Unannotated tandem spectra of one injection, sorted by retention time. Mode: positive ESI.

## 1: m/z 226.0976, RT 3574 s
54.9940 ... 100.0
73.0041 ... 22.4
83.0461 ... 51.3
121.0770 ... 4.5
209.1140 ... 5.5

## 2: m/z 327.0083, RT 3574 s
57.0680 ... 5.7
98.9370 ... 36.9
132.1350 ... 4.4
138.9860 ... 4.3
153.1080 ... 5.9
153.8751 ... 17.8
179.0781 ... 5.8
216.1461 ... 4.8
221.0361 ... 100.0
225.0580 ... 65.8
229.0161 ... 4.6
232.9860 ... 10.4
234.0891 ... 15.0
237.8800 ... 7.0
239.0760 ... 96.2
243.1690 ... 4.1
246.2951 ... 6.3
251.8410 ... 10.1
300.2090 ... 4.6

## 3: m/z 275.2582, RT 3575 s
56.9750 ... 63.5
58.9710 ... 30.3
69.0300 ... 35.4
89.0320 ... 33.0
95.0040 ... 71.2
97.1060 ... 100.0
105.0471 ... 40.4
110.9881 ... 30.9
120.9860 ... 46.9
135.0531 ... 50.0
145.0750 ... 31.9
146.0730 ... 21.5
149.0950 ... 33.2
151.0770 ... 47.2
154.8990 ... 43.3
163.1461 ... 70.7
166.9640 ... 30.0
177.1731 ... 58.9
184.8360 ... 21.5
191.1191 ... 45.9
196.9261 ... 21.1
199.1321 ... 31.5
201.0851 ... 36.1
215.1280 ... 97.2
216.9791 ... 75.3
229.1341 ... 38.5
242.9820 ... 48.2
257.0050 ... 39.0

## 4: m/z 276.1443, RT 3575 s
66.9540 ... 12.4
81.0790 ... 25.0
86.1040 ... 9.9
93.9470 ... 5.1
99.1010 ... 100.0
101.0391 ... 10.1
124.1040 ... 5.1
129.0810 ... 6.3
134.9880 ... 9.0
136.0680 ... 11.8
142.1560 ... 5.2
143.0951 ... 13.3
148.8781 ... 8.6
150.0650 ... 5.6
156.0010 ... 5.9
163.9840 ... 7.8
165.9830 ... 17.7
176.0540 ... 7.9
182.9860 ... 6.4
185.0000 ... 5.7
195.2340 ... 10.9
201.0560 ... 10.9
203.8240 ... 5.9
204.1640 ... 60.0
222.1100 ... 52.2
223.2330 ... 5.6
257.0070 ... 9.4
258.0240 ... 27.3

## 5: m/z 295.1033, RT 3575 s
57.0221 ... 36.8
71.0251 ... 18.4
72.9500 ... 27.1
73.9510 ... 17.5
74.9751 ... 26.0
80.9270 ... 17.9
84.9900 ... 10.0
86.9720 ... 19.1
98.9560 ... 20.0
100.0940 ... 9.6
105.0391 ... 10.5
112.9100 ... 12.2
121.0640 ... 10.7
132.0021 ... 10.0
157.1111 ... 9.4
185.1350 ... 16.4
225.0311 ... 14.3
226.0550 ... 73.6
227.0841 ... 52.6
227.7510 ... 23.3
228.0530 ... 100.0
228.8781 ... 26.0
252.1850 ... 10.4
255.9531 ... 20.3
268.8650 ... 9.5
280.3470 ... 9.6
284.1100 ... 46.0
288.1470 ... 16.4

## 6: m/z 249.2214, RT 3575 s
55.0360 ... 23.1
56.9340 ... 55.4
58.8990 ... 44.1
69.0741 ... 17.2
81.0200 ... 10.4
86.0280 ... 29.7
95.1110 ... 24.7
97.0760 ... 13.3
105.0591 ... 12.7
108.9690 ... 26.9
114.9051 ... 14.7
118.0460 ... 51.9
119.1280 ... 11.8
121.0461 ... 18.5
123.0891 ... 29.0
133.1720 ... 28.4
135.1511 ... 12.5
137.0830 ... 19.1
147.1270 ... 11.9
160.0751 ... 30.1
161.0570 ... 100.0
163.1430 ... 12.6
167.1770 ... 13.7
175.1051 ... 28.9
189.0711 ... 16.8
193.0890 ... 92.3
203.1080 ... 12.7
231.2030 ... 16.4

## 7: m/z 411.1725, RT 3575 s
73.9230 ... 6.7
109.0550 ... 6.4
111.0090 ... 7.2
122.9181 ... 11.1
129.0301 ... 8.5
148.0450 ... 7.1
156.0061 ... 5.4
169.1001 ... 7.4
183.2170 ... 5.8
194.0301 ... 4.8
201.1940 ... 5.1
224.2010 ... 4.9
231.0731 ... 13.3
247.1320 ... 6.5
273.2350 ... 9.3
283.1000 ... 5.0
285.1601 ... 6.4
290.8921 ... 4.8
296.1900 ... 6.7
298.0261 ... 7.0
303.1461 ... 7.5
316.9430 ... 5.9
327.0431 ... 100.0
341.0131 ... 6.9
350.9200 ... 7.5
369.1371 ... 29.7
383.0981 ... 6.7
393.2010 ... 11.4

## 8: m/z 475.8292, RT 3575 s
73.0630 ... 9.4
91.0761 ... 15.1
149.0350 ... 54.4
167.0181 ... 43.7
221.0380 ... 86.8
223.1580 ... 4.0
225.0011 ... 97.6
226.9850 ... 13.9
239.0271 ... 84.2
280.7730 ... 4.2
281.0790 ... 8.1
284.9160 ... 4.6
295.1260 ... 82.2
298.9861 ... 100.0
312.9230 ... 8.0
313.2470 ... 7.4
354.9810 ... 6.3
369.1140 ... 80.8

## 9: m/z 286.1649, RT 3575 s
56.9870 ... 42.8
70.9671 ... 23.7
85.0540 ... 36.2
88.1100 ... 14.3
97.0031 ... 14.8
98.9900 ... 20.0
107.0321 ... 14.7
111.0640 ... 16.1
125.0531 ... 12.2
142.0601 ... 20.5
144.9710 ... 60.2
160.1041 ... 17.3
160.8750 ... 27.7
162.9350 ... 84.5
172.9111 ... 15.6
180.9951 ... 20.6
192.2351 ... 10.4
202.1141 ... 13.2
203.8000 ... 11.1
217.0510 ... 24.0
218.9040 ... 100.0
224.2610 ... 11.0
244.0311 ... 18.6
244.8100 ... 24.7
251.0111 ... 11.2
262.8880 ... 28.5
269.8970 ... 28.9
271.9131 ... 11.1

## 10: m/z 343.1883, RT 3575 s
56.9691 ... 16.0
73.0891 ... 61.0
74.9910 ... 12.1
91.0780 ... 63.3
92.0461 ... 11.1
93.0660 ... 16.2
97.0800 ... 11.5
99.0370 ... 20.1
101.0411 ... 18.7
104.9800 ... 99.9
115.1220 ... 14.2
124.9761 ... 10.3
159.1511 ... 9.9
162.8990 ... 100.0
185.0560 ... 8.6
202.0510 ... 59.3
215.1291 ... 17.9
219.7450 ... 10.8
220.1180 ... 93.8
230.9921 ... 8.8
237.1261 ... 9.7
242.9620 ... 14.4
254.8240 ... 8.8
270.9691 ... 9.3
284.1450 ... 11.0
284.7310 ... 8.1
325.0190 ... 20.1
327.0420 ... 8.6

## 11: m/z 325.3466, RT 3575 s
56.9400 ... 100.0
68.9690 ... 19.5
71.0060 ... 27.1
83.0910 ... 48.3
85.0640 ... 25.2
86.0290 ... 30.1
95.0141 ... 22.5
97.0230 ... 35.5
99.1330 ... 9.9
107.0951 ... 10.9
111.0690 ... 27.0
114.9360 ... 7.6
123.0320 ... 21.4
129.1170 ... 7.1
134.9980 ... 8.3
168.9500 ... 14.9
176.1990 ... 6.6
191.1721 ... 6.5
204.7950 ... 19.8
223.0810 ... 8.3
228.9661 ... 9.0
233.0360 ... 12.2
254.1870 ... 11.3
254.9771 ... 12.1
266.0860 ... 9.0
269.0391 ... 8.2
289.2670 ... 7.1
307.2100 ... 16.6

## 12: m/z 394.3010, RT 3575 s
56.9720 ... 40.5
86.0350 ... 66.7
88.1030 ... 25.2
103.0120 ... 30.7
112.9670 ... 26.9
119.9321 ... 85.6
131.0291 ... 40.0
150.0270 ... 100.0
150.9290 ... 28.5
172.1870 ... 25.1
204.9910 ... 41.0
213.2270 ... 31.2
217.2500 ... 36.7
227.2121 ... 48.1
235.1490 ... 34.1
239.8360 ... 24.3
248.9511 ... 27.4
254.0040 ... 24.4
275.9410 ... 37.9
281.1631 ... 49.3
288.8190 ... 24.5
291.0941 ... 24.8
313.2420 ... 23.0
315.1140 ... 26.3
320.1660 ... 36.8
325.9280 ... 46.4
334.0440 ... 51.1
347.8281 ... 58.7

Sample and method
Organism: Homo sapiens
Mass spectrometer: Orbitrap Eclipse
Sample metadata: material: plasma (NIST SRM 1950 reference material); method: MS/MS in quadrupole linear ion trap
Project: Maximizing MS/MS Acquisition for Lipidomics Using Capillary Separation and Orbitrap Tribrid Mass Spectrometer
